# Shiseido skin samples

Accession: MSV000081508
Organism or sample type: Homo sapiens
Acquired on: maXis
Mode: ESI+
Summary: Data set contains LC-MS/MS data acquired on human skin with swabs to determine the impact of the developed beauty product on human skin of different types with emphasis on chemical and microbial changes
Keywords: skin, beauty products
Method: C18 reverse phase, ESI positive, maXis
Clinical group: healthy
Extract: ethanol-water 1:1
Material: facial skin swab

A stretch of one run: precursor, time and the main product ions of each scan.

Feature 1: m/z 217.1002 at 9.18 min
80.9451 / 93
93.0691 / 72
158.9581 / 50
175.1005 / 44
217.1039 / 999

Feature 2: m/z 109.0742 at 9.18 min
90.5078 / 569
109.0765 / 999

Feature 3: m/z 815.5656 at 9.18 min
133.0897 / 290
186.0968 / 290
298.1389 / 260
448.3128 / 239
504.3368 / 334
540.4110 / 307
591.3635 / 251
721.9906 / 254
776.5085 / 381
813.5723 / 999

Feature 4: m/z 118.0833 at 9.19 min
117.0670 / 157
118.0844 / 999

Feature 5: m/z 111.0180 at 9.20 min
100.0100 / 999

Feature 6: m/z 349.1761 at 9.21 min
122.8964 / 200
179.0912 / 500
182.0503 / 488
237.1698 / 910
269.0494 / 999
281.8791 / 544
331.8144 / 200

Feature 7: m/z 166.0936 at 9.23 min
122.0690 / 311
124.0868 / 513
125.0740 / 237
126.1031 / 298
150.0776 / 337
166.0956 / 999

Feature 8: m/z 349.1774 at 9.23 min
162.9064 / 999
178.9879 / 948
345.9533 / 230

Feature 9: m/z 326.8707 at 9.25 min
83.0207 / 181
89.0583 / 185
90.9769 / 272
91.9792 / 161
158.9636 / 999
176.9532 / 152
279.9010 / 257
303.9224 / 220
321.1213 / 161
325.1750 / 163

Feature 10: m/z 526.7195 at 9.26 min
164.8985 / 154
190.9034 / 999
191.9016 / 552
208.9099 / 533
209.9180 / 157
244.8509 / 222
295.0923 / 225
330.3271 / 225
357.1623 / 257
358.8231 / 190

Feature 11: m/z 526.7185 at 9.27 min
95.0961 / 122
184.8892 / 136
190.9020 / 999
191.9008 / 210
204.9700 / 123
208.8509 / 159
208.9087 / 286
216.9227 / 143
226.9528 / 123
368.7242 / 143

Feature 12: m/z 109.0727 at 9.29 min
81.2721 / 33
109.0740 / 999

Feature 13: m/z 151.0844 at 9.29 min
110.0649 / 854
123.0891 / 755
124.0839 / 603
132.0513 / 152
151.0883 / 999

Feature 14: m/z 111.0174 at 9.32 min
110.0734 / 999
111.0664 / 398
111.0913 / 283
111.1196 / 38

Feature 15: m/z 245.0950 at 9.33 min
124.0877 / 444
164.0940 / 219
175.9333 / 175
179.9021 / 209
190.0428 / 374
227.1504 / 214
245.0961 / 999

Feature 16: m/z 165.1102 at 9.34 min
119.0575 / 243
124.0837 / 999
142.9035 / 97

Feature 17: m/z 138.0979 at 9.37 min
80.9495 / 205
97.0765 / 333
121.0734 / 221
138.0993 / 999

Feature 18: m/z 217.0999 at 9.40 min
80.9476 / 214
148.9306 / 127
175.1250 / 103
176.1128 / 124
217.1009 / 999

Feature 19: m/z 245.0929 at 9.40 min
162.9155 / 756
163.1284 / 999
198.9597 / 467
221.0056 / 700

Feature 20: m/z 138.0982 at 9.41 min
97.0768 / 205
120.0614 / 115
138.0970 / 999

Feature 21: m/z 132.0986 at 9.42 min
86.5791 / 151
99.5117 / 999
100.5115 / 321
105.5090 / 54
108.5176 / 624
109.5150 / 415
114.9539 / 267
117.9600 / 166
132.1018 / 830

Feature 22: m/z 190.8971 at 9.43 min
133.9343 / 437
149.0770 / 999

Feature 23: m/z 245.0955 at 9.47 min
124.0838 / 179
125.0922 / 32
133.9793 / 226
158.9650 / 234
159.0493 / 278
162.0645 / 284
203.1074 / 270
210.9901 / 126
245.0956 / 999

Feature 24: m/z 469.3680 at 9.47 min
154.0801 / 659
190.8993 / 999
257.1701 / 854
268.0194 / 680
285.1712 / 865
287.1842 / 680
300.7664 / 505
363.9805 / 885
399.2221 / 958
466.3901 / 680

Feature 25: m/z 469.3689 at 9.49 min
80.9481 / 500
90.9744 / 491
176.0640 / 629
274.0717 / 999
288.1725 / 517
288.1949 / 534
335.1248 / 732
337.1008 / 741
422.7846 / 638
466.9665 / 560

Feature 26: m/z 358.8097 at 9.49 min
151.0461 / 53
162.9043 / 269
190.9024 / 999
191.8996 / 234
209.9095 / 316
222.9089 / 124
293.0900 / 177
300.1294 / 207

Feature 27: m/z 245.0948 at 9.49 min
80.9465 / 135
169.0888 / 196
175.0564 / 148
245.0977 / 999

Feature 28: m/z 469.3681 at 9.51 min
162.9084 / 682
175.0444 / 624
230.1723 / 999
247.2220 / 557
256.9637 / 605
287.1721 / 662
302.8124 / 662
334.9526 / 788
344.8128 / 547
410.9835 / 605

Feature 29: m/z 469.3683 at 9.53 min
155.0918 / 647
184.8921 / 368
206.0600 / 104
287.1760 / 999
298.3438 / 663
337.1064 / 136
366.7797 / 296
428.9946 / 631
452.4532 / 487
467.3519 / 463

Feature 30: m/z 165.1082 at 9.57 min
80.9481 / 130
120.0470 / 87
124.0364 / 106
124.0855 / 221
125.0665 / 124
134.9584 / 83
165.1115 / 999

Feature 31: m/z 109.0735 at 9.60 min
74.9404 / 98
109.0761 / 999

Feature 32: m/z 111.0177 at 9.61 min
90.5040 / 314
99.5125 / 299
108.5158 / 999
109.5134 / 356

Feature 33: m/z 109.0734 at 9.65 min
109.0730 / 999

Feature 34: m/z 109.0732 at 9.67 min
109.0736 / 999
109.1277 / 96

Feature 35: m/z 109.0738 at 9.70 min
109.0773 / 999

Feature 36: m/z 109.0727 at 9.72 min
109.0746 / 999

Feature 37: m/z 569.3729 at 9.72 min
163.9153 / 120
173.0698 / 129
184.8832 / 154
300.3153 / 128
310.3336 / 121
345.1286 / 125
378.8290 / 113
399.1992 / 159
525.7869 / 124
569.3772 / 999

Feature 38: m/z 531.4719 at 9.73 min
192.9010 / 284
226.9521 / 999
288.9370 / 358
297.1678 / 240
394.7403 / 301
398.9822 / 244
418.9987 / 297
488.3774 / 257
529.1221 / 384
529.3592 / 406

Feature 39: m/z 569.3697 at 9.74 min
164.9509 / 770
276.9494 / 686
303.3432 / 652
345.1194 / 508
399.1081 / 872
401.2412 / 999
404.7836 / 575
438.8673 / 864
444.8577 / 550
454.9609 / 880

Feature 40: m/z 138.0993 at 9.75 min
94.0665 / 268
138.1021 / 999

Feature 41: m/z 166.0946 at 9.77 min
122.9115 / 31
124.0884 / 409
166.0977 / 999

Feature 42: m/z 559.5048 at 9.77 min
127.1080 / 999
226.9571 / 962
241.9921 / 663
245.1786 / 663
391.1990 / 747
419.0753 / 822
422.9586 / 747
471.2189 / 654
478.7387 / 747
489.0511 / 654

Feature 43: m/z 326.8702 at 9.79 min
90.9741 / 959
91.9776 / 113
132.9886 / 138
158.9626 / 999
176.9653 / 100
191.1227 / 91
208.9192 / 283
254.8698 / 90
257.0094 / 105
261.1040 / 86

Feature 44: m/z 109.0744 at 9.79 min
109.0758 / 999

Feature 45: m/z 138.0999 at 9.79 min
110.0975 / 811
123.0498 / 999

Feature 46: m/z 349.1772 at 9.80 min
133.1004 / 772
176.0649 / 999
329.1279 / 731

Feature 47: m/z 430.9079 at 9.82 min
80.9538 / 211
148.9812 / 214
158.9607 / 380
226.9460 / 999
256.9960 / 240
262.9020 / 170
294.9407 / 278
333.0365 / 181
366.9688 / 164
429.2447 / 315

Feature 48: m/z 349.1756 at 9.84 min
80.9491 / 999
113.0593 / 638
184.8847 / 805
244.8536 / 257
263.1260 / 465
304.8018 / 708
306.1819 / 305
347.1710 / 174
347.2012 / 250
347.3522 / 389

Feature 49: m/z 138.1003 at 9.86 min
137.0663 / 250
137.1074 / 999
138.0968 / 597
138.1202 / 592

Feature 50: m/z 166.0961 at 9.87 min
123.0528 / 251
124.0868 / 999
125.0703 / 205

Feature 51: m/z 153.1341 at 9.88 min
152.1198 / 249
153.1062 / 241
153.1370 / 999

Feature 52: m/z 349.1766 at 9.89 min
172.9757 / 749
217.1357 / 999
347.1786 / 999

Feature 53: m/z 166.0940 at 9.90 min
83.0571 / 266
89.0688 / 62
111.0535 / 263
124.0783 / 235
126.0879 / 249
148.0895 / 197
166.0976 / 999

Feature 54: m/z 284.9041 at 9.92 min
80.9478 / 269
216.9189 / 999
233.9979 / 407
234.8981 / 300
237.8876 / 241
238.0140 / 265
262.0505 / 419
283.1842 / 304
283.2391 / 359
283.2666 / 355

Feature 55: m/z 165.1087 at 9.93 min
121.1451 / 19
123.0991 / 58
124.0850 / 112
125.0834 / 72
125.1118 / 38
147.0914 / 46
148.0912 / 97
149.0867 / 68
165.1111 / 999

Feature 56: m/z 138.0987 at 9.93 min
96.0816 / 87
138.1022 / 999

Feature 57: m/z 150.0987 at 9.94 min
82.9433 / 103
89.0584 / 79
110.0993 / 101
133.0821 / 116
150.1000 / 999

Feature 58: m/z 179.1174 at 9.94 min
98.0685 / 164
120.0503 / 649
120.0774 / 248
138.0814 / 248
138.1147 / 344
162.1058 / 333
179.1152 / 999

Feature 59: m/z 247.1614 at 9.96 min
124.0862 / 999
140.9499 / 99
148.0831 / 79
165.1139 / 78
184.9484 / 118
189.1137 / 424
190.1112 / 85
192.8592 / 64
230.8986 / 51
242.9464 / 77

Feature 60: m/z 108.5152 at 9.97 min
88.0208 / 237
89.0078 / 254
89.9621 / 170
91.0279 / 142
96.0072 / 163
97.0077 / 151
97.0287 / 204
98.0135 / 999
100.0139 / 130
106.0149 / 139

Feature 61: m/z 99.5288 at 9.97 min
78.9964 / 116
79.0175 / 350
87.0034 / 223
88.0216 / 999
91.0080 / 197
96.0080 / 205
97.0099 / 183
97.0277 / 839

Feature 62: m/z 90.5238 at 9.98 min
79.0189 / 751
88.0218 / 999

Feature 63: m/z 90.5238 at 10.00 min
79.0175 / 769
82.9979 / 76
87.0052 / 75
88.0218 / 999

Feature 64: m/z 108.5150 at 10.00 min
87.0047 / 999
88.0229 / 401
88.9997 / 214
89.0267 / 208
89.9648 / 240
90.9463 / 403
97.0291 / 221
98.0125 / 632
101.0006 / 235
106.0119 / 429

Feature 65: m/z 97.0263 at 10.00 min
79.0005 / 379
79.0172 / 141
87.0048 / 999
95.0097 / 342

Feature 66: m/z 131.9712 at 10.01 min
94.9388 / 26
113.9622 / 816
113.9860 / 44
131.9734 / 999
